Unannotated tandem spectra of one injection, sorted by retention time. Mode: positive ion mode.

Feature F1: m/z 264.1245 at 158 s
strong (>30%): 264.1227
medium (5-30%): 242.1026 233.0766 189.0765 176.0696 174.0741 167.0643 161.0666 152.0629 145.0500

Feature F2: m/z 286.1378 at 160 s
strong (>30%): 286.1366
medium (5-30%): 264.1224
weak (<5%): 263.0807 255.1191 251.0801 242.1109 211.0923 207.0533 198.0863 189.0413

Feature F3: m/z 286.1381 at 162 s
strong (>30%): 286.1353
medium (5-30%): 264.1242
weak (<5%): 233.0712 220.0970 219.0556 189.0793 189.0451 167.0647 156.0119 108.0468

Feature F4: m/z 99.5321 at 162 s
strong (>30%): 99.5354 88.0207 79.0018

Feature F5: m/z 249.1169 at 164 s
strong (>30%): 249.1161
medium (5-30%): 231.0519 227.1000 204.9458 203.0706 191.9367 189.0886 187.0736 170.0737 145.0455

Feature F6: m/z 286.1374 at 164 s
strong (>30%): 286.1360 156.0113
medium (5-30%): 174.0717 108.0443 92.0495
weak (<5%): 264.1311 196.0845 167.0657 157.0135 131.0296

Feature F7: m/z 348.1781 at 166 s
strong (>30%): 348.1748
medium (5-30%): 346.1697 332.3948 315.0451 282.1121 250.1534 216.1207 202.1020 177.0073 172.0348

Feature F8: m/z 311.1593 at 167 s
strong (>30%): 311.1611 309.1569 299.9028 292.9955 269.9176 263.1432 257.1104 233.0701 193.0445 145.1056

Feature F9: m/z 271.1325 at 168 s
strong (>30%): 271.1309
medium (5-30%): 249.1178 233.0711 174.0761
weak (<5%): 251.0808 227.1043 218.0991 207.0540 196.0854 183.0801

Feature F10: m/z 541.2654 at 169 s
strong (>30%): 541.2620 539.2651
medium (5-30%): 498.4945 181.0533
weak (<5%): 526.3649 493.5364 481.2707 328.0865 325.0933 316.1581

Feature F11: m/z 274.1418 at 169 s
strong (>30%): 264.1415 262.1671 250.0291 236.9625 234.9529 206.0844 204.9489 177.1201 121.1033 107.0832

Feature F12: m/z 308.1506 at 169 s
strong (>30%): 308.1506
medium (5-30%): 306.1598 277.1238 233.0651 211.0945 189.0762 168.0763 167.0664 142.0444 89.0706

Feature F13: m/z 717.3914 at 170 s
strong (>30%): 717.3869
weak (<5%): 696.4259 620.8384 590.8025 578.9809 524.0511 517.8622 331.1374 306.0520 250.8620

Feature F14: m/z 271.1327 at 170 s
strong (>30%): 271.1312 253.9623 234.9532 218.1007 181.0425
medium (5-30%): 252.9661 252.1228 245.0264 234.8938 161.0652

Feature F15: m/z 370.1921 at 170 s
strong (>30%): 370.1881
medium (5-30%): 368.6823 368.1870 367.6878 358.8893 349.1425 348.1422 338.8897 227.9727 162.0525

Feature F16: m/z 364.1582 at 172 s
strong (>30%): 341.6541 341.1577 263.0771 251.0760 249.1109 167.0703
medium (5-30%): 356.8855 339.3695 233.0697 217.0367

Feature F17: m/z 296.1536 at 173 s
strong (>30%): 296.1520
medium (5-30%): 294.1492 193.0612
weak (<5%): 283.0542 237.0370 185.0541 181.0536 175.0501 137.0424 111.0426

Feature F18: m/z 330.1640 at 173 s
strong (>30%): 330.1659
medium (5-30%): 308.1524 296.1473 281.9615 271.1312 255.1047 254.1171 218.0977 181.0502 174.0737

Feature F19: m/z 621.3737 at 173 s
strong (>30%): 621.3700
medium (5-30%): 619.2271 548.3687 441.0581 412.1050 375.1769 327.1999 178.1168 177.1095 133.0836

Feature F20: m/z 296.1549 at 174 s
strong (>30%): 296.1524
medium (5-30%): 294.1433 289.9946 224.0698 202.1101 171.0956 153.1127 151.0376 133.0877 121.1025

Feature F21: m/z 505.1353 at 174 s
strong (>30%): 505.1331
medium (5-30%): 453.2588 443.1652 419.1121 403.9582 363.1837 208.1084 189.0923 162.0304 157.0539

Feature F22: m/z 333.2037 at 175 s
strong (>30%): 189.1125 133.0857 89.0603
medium (5-30%): 327.1997 283.1689 239.1479 183.1153 177.1116 145.0850 101.0587

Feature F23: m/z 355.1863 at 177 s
strong (>30%): 353.1841 353.1310 344.7042 338.9082 321.1826 317.1569 310.9373 300.8888 290.1248 289.1718

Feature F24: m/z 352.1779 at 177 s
strong (>30%): 352.1780 318.1606
medium (5-30%): 333.2029 328.1572 277.1349 277.0919 261.1258 207.0542 185.0802 177.1093

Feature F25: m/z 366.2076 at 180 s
strong (>30%): 361.1807 358.3941 331.1764 317.1528 283.1765 280.1593 260.1193 172.0913 133.0892 89.0633

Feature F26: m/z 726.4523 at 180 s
strong (>30%): 726.4469
medium (5-30%): 710.4586 710.4129 709.4480 709.4126 177.1136 134.0853 133.0883 101.0605 89.0611

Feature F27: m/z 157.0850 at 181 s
strong (>30%): 157.0848
weak (<5%): 139.9813

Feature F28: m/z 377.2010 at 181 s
strong (>30%): 375.2013 343.9611 298.9213 283.1749 273.0944 227.1046 219.1053 177.1115 133.0837 89.0585

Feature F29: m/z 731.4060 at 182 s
strong (>30%): 731.4009
medium (5-30%): 701.3814 590.2275 528.8145 450.8937 433.6769 414.0738 408.7374 274.0433 202.9997

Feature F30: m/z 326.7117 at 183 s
strong (>30%): 309.1841 256.0640 133.0878 89.0597
medium (5-30%): 325.2044 315.1096 283.2155 283.1735 166.0886 155.1100

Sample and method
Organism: Homo sapiens
Acquired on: maXis
Material: facial skin swab
Extract: ethanol-water 1:1
Clinical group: healthy
Method: C18 reverse phase, ESI positive, maXis
Title: Shiseido skin samples
